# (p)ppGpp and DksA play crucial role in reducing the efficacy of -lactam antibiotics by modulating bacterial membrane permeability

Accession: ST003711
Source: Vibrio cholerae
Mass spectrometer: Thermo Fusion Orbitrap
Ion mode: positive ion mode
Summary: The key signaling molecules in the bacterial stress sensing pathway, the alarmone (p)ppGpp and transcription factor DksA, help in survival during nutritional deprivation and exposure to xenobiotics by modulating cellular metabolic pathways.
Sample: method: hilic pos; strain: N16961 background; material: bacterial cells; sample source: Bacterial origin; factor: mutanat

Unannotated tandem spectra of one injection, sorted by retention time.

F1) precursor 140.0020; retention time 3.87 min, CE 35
INTENSE: 69.0337, 94.8631, 117.1326, 123.9215.

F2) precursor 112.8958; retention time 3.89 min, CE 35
INTENSE: 59.0372, 62.0037, 79.0046, 95.0243, 112.8962.

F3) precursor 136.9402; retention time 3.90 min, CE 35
INTENSE: 50.9262, 55.0293, 81.0700, 94.0403, 110.0352, 119.0355, 123.9013.

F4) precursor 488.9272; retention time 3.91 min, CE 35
INTENSE: 112.8963, 190.0132. MODERATE: 102.0731, 114.8936, 146.8876, 149.9774, 149.9962, 150.0054, 159.1074, 227.9691, 235.8789, 382.3477.

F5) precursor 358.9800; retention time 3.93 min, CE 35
INTENSE: 88.0220, 116.0535, 358.9814. MODERATE: 59.9906, 153.8197, 157.9815, 161.8623, 258.9507, 272.2763, 334.2123.

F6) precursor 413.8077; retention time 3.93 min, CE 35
INTENSE: 112.8963, 114.8934. MODERATE: 52.9747, 54.0269, 101.1385, 109.9803, 125.0531, 142.8616, 182.1713, 227.9690, 242.8138, 317.9838.

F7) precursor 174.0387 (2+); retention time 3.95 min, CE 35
INTENSE: 174.0392. MODERATE: 52.6745, 59.9034, 60.1347, 79.3211, 87.0284, 87.1992, 87.4093, 145.9308, 193.9024, 243.9998, 251.6992, 273.1363.

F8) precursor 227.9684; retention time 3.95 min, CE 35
INTENSE: 52.9486, 143.0344, 153.8545, 227.9680.

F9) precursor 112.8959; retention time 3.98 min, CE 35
INTENSE: 102.0422, 112.8961.

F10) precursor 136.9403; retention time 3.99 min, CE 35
INTENSE: 51.0572, 81.0703, 119.0354.

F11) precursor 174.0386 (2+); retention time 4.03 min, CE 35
INTENSE: 52.8347, 54.9074, 67.9341, 68.1268, 79.3174, 85.9461, 132.0812, 174.0395. MODERATE: 59.6484, 80.1830, 85.7871, 109.6599, 194.6713.

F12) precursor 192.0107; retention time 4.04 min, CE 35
INTENSE: 50.7070, 55.5548, 83.8627, 91.0547, 91.3535, 98.6682, 112.1549, 126.7866, 149.7390, 170.9502, 173.5347, 184.8869.

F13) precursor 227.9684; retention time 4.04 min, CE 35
INTENSE: 53.6619, 55.5414, 56.1572, 68.4085, 87.2669, 87.6582, 91.1747, 103.2210, 114.2110, 142.6129, 156.4276, 173.5357, 186.3901, 215.8845.

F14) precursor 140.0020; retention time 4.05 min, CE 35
INTENSE: 52.9877, 69.0338, 82.0676, 93.0451, 95.0609, 107.0380, 108.0345, 121.0400, 122.0435.

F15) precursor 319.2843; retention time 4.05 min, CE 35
INTENSE: 59.0494, 112.8962, 149.9753. MODERATE: 138.1684, 149.9661, 149.9910, 150.0078, 208.1739, 212.0265, 215.9641.

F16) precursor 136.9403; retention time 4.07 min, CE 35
INTENSE: 53.0455, 81.0702, 119.0358, 122.1497.

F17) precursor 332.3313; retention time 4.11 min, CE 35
INTENSE: 109.6479, 128.6427, 173.5351, 183.7601, 247.6974, 267.6765, 289.5472, 312.0836, 316.0515.

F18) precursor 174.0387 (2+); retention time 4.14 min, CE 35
INTENSE: 51.7015, 73.0854, 93.3658, 102.7257, 148.3778, 164.4439.

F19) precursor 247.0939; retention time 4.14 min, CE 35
INTENSE: 112.8963, 136.0623. MODERATE: 114.8934, 149.9661, 149.9736, 149.9810, 150.0025, 150.0093, 154.0580, 247.0949. FAINT: 85.1223.

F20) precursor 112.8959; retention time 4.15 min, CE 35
INTENSE: 54.0566, 80.9398, 112.8960.

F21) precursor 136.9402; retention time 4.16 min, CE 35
INTENSE: 65.9399, 81.0701, 94.0402, 110.0352, 119.0356.

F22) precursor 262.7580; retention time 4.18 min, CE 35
INTENSE: 59.0494, 112.8962, 114.8935. MODERATE: 78.0438, 81.9202, 138.9019, 142.9004, 240.1172. FAINT: 170.9662.

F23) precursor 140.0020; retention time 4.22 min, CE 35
INTENSE: 69.0339, 73.9679, 93.0453, 102.9725, 107.0729, 121.0405.

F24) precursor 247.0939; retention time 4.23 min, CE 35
INTENSE: 112.8962, 114.8934, 136.0623. MODERATE: 52.9527, 118.0527, 118.1137, 247.0949. FAINT: 50.8944, 52.9856, 69.0830.

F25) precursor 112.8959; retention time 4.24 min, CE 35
INTENSE: 86.9606, 112.8962.

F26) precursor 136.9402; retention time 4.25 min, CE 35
INTENSE: 81.0702, 94.0402, 95.0861, 110.1230, 119.0357.

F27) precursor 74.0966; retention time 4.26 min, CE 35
INTENSE: 74.0969. MODERATE: 51.3935, 68.3552.

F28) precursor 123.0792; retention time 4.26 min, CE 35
INTENSE: 50.8947, 55.0511, 79.0651, 80.0497, 82.0529, 103.9499, 121.0813.

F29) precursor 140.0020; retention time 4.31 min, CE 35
INTENSE: 69.0337, 76.8882, 103.0362, 123.1410.

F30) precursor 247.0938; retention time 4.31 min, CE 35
INTENSE: 112.8963, 136.0624. MODERATE: 114.8934, 247.0946.

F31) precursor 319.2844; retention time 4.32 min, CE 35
INTENSE: 59.0495, 112.8963. MODERATE: 52.0616, 79.0517, 88.9371, 90.0080, 220.0068.

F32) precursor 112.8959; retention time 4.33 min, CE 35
INTENSE: 65.0949, 74.0152, 95.0242, 112.8961.

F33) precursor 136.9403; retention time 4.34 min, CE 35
INTENSE: 75.9620, 79.9468, 119.0354, 127.0338.

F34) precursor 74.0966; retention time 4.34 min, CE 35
INTENSE: 74.0969. MODERATE: 55.4759, 70.9888.

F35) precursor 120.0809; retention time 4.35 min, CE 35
INTENSE: 77.0389, 95.0495, 103.0546, 120.0814.

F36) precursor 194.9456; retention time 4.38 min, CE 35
INTENSE: 62.0877, 66.0289, 117.9959, 138.0915, 149.9699, 149.9775, 149.9937, 150.0012, 150.0091, 160.0972.

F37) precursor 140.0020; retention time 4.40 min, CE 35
INTENSE: 52.9697, 69.0338, 85.1128, 94.0566.

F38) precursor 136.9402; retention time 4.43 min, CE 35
INTENSE: 65.0937, 81.0703, 84.9657, 86.9240, 94.0403, 110.0352, 116.8769, 119.0355.

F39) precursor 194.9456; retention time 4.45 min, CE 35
INTENSE: 55.0768, 71.9520, 82.9709, 124.8335, 133.8825, 135.0444, 186.1917.

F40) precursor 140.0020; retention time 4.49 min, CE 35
INTENSE: 56.9123, 57.9235, 69.0337, 75.0934.

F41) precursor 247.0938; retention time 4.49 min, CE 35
INTENSE: 112.8963, 136.0623. MODERATE: 57.9631, 114.8934, 236.9957, 247.0948. FAINT: 57.0352, 58.9968.

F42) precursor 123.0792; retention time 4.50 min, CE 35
INTENSE: 80.0499, 82.0528. MODERATE: 78.0344, 92.0150.

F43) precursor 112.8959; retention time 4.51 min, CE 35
INTENSE: 66.0110, 96.9674, 109.0086, 109.0811, 112.8961.

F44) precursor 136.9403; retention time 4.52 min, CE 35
INTENSE: 59.9859, 76.9391, 82.0408, 106.9145, 119.0359.

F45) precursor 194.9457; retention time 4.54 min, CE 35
INTENSE: 53.5895, 65.1875, 77.8672, 78.4595, 84.1541, 85.6006, 100.9906, 114.4009, 120.2615, 128.2791, 135.0448, 143.5193, 163.3134, 171.0955, 176.7464.

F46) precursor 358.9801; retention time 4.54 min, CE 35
INTENSE: 88.0221, 116.0534, 358.9808. MODERATE: 52.9837, 59.9906, 80.9441, 82.0956, 89.9334, 93.9820, 243.0490, 254.0188, 315.1269.

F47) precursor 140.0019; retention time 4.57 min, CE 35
INTENSE: 58.9546, 74.9730, 85.1000, 102.1219.

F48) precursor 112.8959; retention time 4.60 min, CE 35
INTENSE: 84.9930, 88.0553, 95.0243, 98.1315, 107.8635, 112.8961.

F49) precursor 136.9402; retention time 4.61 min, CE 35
INTENSE: 81.0702, 119.0355, 121.1189, 130.1429.

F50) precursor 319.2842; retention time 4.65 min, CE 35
INTENSE: 59.0493, 112.8963, 149.9838. MODERATE: 59.9007, 149.9757, 149.9989, 150.0070, 150.0138, 198.2368.

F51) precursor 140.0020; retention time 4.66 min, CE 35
INTENSE: 52.9883, 61.4024, 64.4608, 68.6300, 87.4037, 96.0897, 108.7315.
